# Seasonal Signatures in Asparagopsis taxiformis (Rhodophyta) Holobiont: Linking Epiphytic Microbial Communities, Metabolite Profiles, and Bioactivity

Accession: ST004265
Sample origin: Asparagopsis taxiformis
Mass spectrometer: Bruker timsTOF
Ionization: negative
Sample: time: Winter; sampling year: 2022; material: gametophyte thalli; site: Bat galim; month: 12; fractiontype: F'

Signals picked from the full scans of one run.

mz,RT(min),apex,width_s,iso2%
242.790,11.17,5.6e3,7,-
240.792,11.17,4.8e3,5,-
334.726,11.17,2.9e3,40,-
757.464,11.17,1.4e3,5,-
680.475,11.17,1.2e3,5,-
785.338,11.19,4.5e3,6,109
343.021,11.19,4.5e3,7,-
359.015,11.19,1.9e3,5,-
671.427,11.23,2.2e3,15,-
302.988,11.25,2.5e3,12,-
529.463,11.33,1.5e3,29,-
405.037,11.36,2.0e3,9,-
678.360,11.36,1.6e3,7,-
391.022,11.38,2.9e3,10,-
687.506,11.38,2.1e3,9,-
708.255,11.38,1.6e3,7,-
640.303,11.41,5.4e3,9,-
476.276,11.41,3.7e3,13,-
496.282,11.41,3.7e3,11,-
556.303,11.41,2.3e3,9,-
405.037,11.41,2.0e3,9,-
703.300,11.41,1.8e3,7,-
536.295,11.41,1.3e3,7,-
379.359,11.43,2.1e3,9,-
731.405,11.45,1.7e3,12,-
697.433,11.47,2.5e3,17,-
491.374,11.47,2.2e3,4,-
709.407,11.49,1.7e3,5,-
725.440,11.51,2.6e3,14,-
497.341,11.51,1.8e3,4,-
720.297,11.54,2.5e3,7,-
331.285,11.58,1.6e3,10,-
154.948,11.62,3.9e3,30,-
237.916,11.64,5.7e3,15,-
316.890,11.64,2.8e3,15,-
118.919,11.64,2.1e3,21,-
156.944,11.64,1.7e3,9,-
176.950,11.66,3.4e3,19,-
374.861,11.66,2.4e3,11,-
174.954,11.66,2.2e3,16,-
